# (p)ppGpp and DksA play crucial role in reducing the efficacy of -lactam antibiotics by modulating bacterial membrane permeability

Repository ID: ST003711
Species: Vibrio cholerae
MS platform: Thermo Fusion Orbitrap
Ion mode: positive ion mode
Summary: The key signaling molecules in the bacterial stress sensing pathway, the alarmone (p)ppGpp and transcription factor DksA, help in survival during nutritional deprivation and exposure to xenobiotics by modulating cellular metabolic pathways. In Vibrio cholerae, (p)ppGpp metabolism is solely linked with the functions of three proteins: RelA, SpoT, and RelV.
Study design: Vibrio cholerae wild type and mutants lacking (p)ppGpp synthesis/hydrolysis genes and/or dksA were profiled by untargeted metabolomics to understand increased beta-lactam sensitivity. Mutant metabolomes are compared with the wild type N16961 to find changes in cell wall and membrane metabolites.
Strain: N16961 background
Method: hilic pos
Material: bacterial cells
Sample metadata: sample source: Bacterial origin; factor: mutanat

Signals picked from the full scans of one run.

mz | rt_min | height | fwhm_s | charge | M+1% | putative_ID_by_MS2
925.525 | 7.42 | 7.3e4 | 9 | - | - |
520.482 | 7.42 | 7.2e4 | 14 | - | - |
877.014 | 7.42 | 7.1e4 | 10 | - | - |
575.977 | 7.45 | 2.2e5 | 9 | - | - |
616.978 | 7.45 | 1.8e5 | 7 | - | - |
534.975 | 7.45 | 1.8e5 | 7 | - | - |
657.980 | 7.45 | 1.3e5 | 7 | - | - |
698.981 | 7.45 | 1.2e5 | 9 | - | - |
751.963 | 7.45 | 7.3e4 | 7 | - | - |
858.994 | 7.45 | 7.2e4 | 7 | - | - |
284.972 | 7.48 | 2.2e6 | 9 | 1 | 7 |
366.976 | 7.48 | 1.3e6 | 7 | 1 | 9 |
448.978 | 7.48 | 9.8e5 | 7 | 1 | 11 |
530.982 | 7.48 | 5.7e5 | 9 | 1 | 14 |
612.985 | 7.48 | 3.4e5 | 9 | 1 | 14 |
694.988 | 7.48 | 2.1e5 | 9 | - | - |
554.943 | 7.48 | 1.7e5 | 7 | - | - |
636.946 | 7.48 | 1.5e5 | 7 | - | - |
776.991 | 7.48 | 1.5e5 | 7 | - | - |
546.956 | 7.48 | 1.4e5 | 7 | - | - |
587.957 | 7.48 | 1.3e5 | 5 | - | - |
718.949 | 7.48 | 1.2e5 | 7 | - | - |
710.962 | 7.48 | 1.2e5 | 5 | - | - |
628.959 | 7.48 | 9.3e4 | 7 | - | - |
669.960 | 7.48 | 8.6e4 | 12 | - | - |
792.964 | 7.48 | 7.9e4 | 9 | - | - |
882.955 | 7.48 | 7.4e4 | 5 | - | - |
202.969 | 7.51 | 8.4e5 | 9 | 1 | 6 |
308.934 | 7.51 | 3.5e5 | 7 | - | - |
242.962 | 7.51 | 3.4e5 | 7 | - | - |
316.921 | 7.51 | 2.7e5 | 7 | - | - |
390.937 | 7.51 | 2.3e5 | 7 | - | - |
472.940 | 7.51 | 1.7e5 | 9 | - | - |
270.957 | 7.51 | 1.4e5 | 9 | - | - |
120.966 | 7.51 | 1.4e5 | 12 | - | - |
210.957 | 7.51 | 1.2e5 | 7 | - | - |
300.946 | 7.51 | 9.1e4 | 9 | - | - |
132.905 | 7.51 | 8.2e4 | 5 | - | - |
144.928 | 7.54 | 5.0e5 | 14 | - | - |
234.918 | 7.54 | 2.9e5 | 7 | - | - |
168.946 | 7.54 | 1.7e5 | 5 | - | - |
274.910 | 7.54 | 1.6e5 | 5 | - | - |
318.900 | 7.54 | 8.7e4 | 5 | - | - |
292.876 | 7.54 | 7.3e4 | 7 | - | - |
250.892 | 7.57 | 1.0e5 | 9 | - | - |
184.920 | 7.57 | 7.3e4 | 9 | - | - |
218.943 | 7.57 | 7.2e4 | 14 | - | - |
78.956 | 7.57 | 7.0e4 | 19 | - | - |
136.940 | 7.60 | 8.1e4 | 48 | - | - |
160.901 | 7.74 | 1.6e5 | 99 | - | - |
393.286 | 7.74 | 1.0e5 | 255 | - | - |
147.113 | 8.54 | 3.3e5 | 11 | 1 | 7 |
130.086 | 8.54 | 1.1e5 | 11 | 1 | 6 |
102.091 | 8.54 | 7.8e4 | 12 | 1 | 6 | C5H12NO+
175.119 | 8.60 | 3.4e5 | 12 | 1 | 7 | Arginine, C6H14N4O2 [M+H]+
127.098 | 8.60 | 6.9e4 | 12 | - | - | C5H11N4+
130.098 | 8.63 | 1.4e5 | 14 | 1 | 6 | C5H12N3O+
297.229 | 9.16 | 7.7e4 | 16 | 1 | 13 |
157.170 | 10.87 | 1.0e5 | 35 | - | - |
176.875 | 11.40 | 1.3e5 | 793 | - | - |
140.002 | 14.43 | 8.7e4 | 697 | - | - |
117.091 | 14.81 | 7.9e4 | 443 | - | - |
135.102 | 17.44 | 1.3e5 | 821 | - | - |
419.316 | 17.65 | 1.1e5 | 731 | - | - | C26H43O4+
139.112 | 18.09 | 9.7e4 | 289 | - | - | C9H15O+
462.147 | 18.15 | 1.2e6 | 289 | 1 | 30 |
304.248 | 18.27 | 8.3e4 | 369 | 1 | 20 | C16H30O4 [M+NH4]+
445.120 | 18.41 | 1.1e5 | 284 | - | - |
122.081 | 19.12 | 7.4e4 | 509 | - | - |
276.196 | 19.54 | 8.4e4 | 12 | 1 | 20 |
482.405 | 19.60 | 1.6e5 | 9 | 1 | 30 | C25H56NO7+
526.431 | 19.60 | 1.6e5 | 9 | 1 | 25 | C27H60NO8+
570.458 | 19.60 | 1.5e5 | 9 | 1 | 30 | C29H64NO9+
438.379 | 19.60 | 1.2e5 | 9 | 1 | 25 |
614.484 | 19.60 | 1.2e5 | 9 | 1 | 32 |
468.390 | 19.60 | 9.3e4 | 9 | 1 | 27 |
512.416 | 19.60 | 8.7e4 | 9 | 1 | 25 | C26H58NO8+
540.447 | 19.60 | 8.3e4 | 9 | 1 | 32 | C28H62NO8+
658.510 | 19.60 | 8.2e4 | 9 | 1 | 31 |
556.442 | 19.60 | 8.1e4 | 7 | 1 | 32 |
279.159 | 19.63 | 3.2e5 | 11 | 1 | 16 |
149.023 | 19.63 | 1.1e5 | 14 | 1 | 10 | C8H5O3+
317.115 | 19.63 | 8.8e4 | 11 | 1 | 20 |
496.421 | 19.63 | 8.3e4 | 9 | 1 | 26 |
297.058 | 19.66 | 3.3e5 | 9 | 1 | 11 |
116.053 | 19.66 | 1.1e5 | 9 | - | - |
371.316 | 19.69 | 1.3e5 | 14 | 1 | 23 |
391.284 | 19.72 | 1.3e5 | 12 | 1 | 24 |
174.160 | 19.78 | 1.5e5 | 174 | - | - | C8H20N3O+
680.480 | 19.95 | 2.1e5 | 21 | 1 | 45 |
532.440 | 19.98 | 2.5e5 | 21 | 1 | 31 |
663.454 | 19.98 | 8.2e4 | 20 | 1 | 48 |
553.369 | 20.01 | 1.6e5 | 23 | 1 | 34 |
721.507 | 20.01 | 7.7e4 | 21 | 1 | 54 |
136.940 | 20.25 | 2.3e5 | 7 | - | - |
94.930 | 20.25 | 6.9e4 | 101 | - | - |
242.284 | 20.28 | 1.3e6 | 9 | 1 | 18 | Tetrabutylammonium, C16H36N [M]+
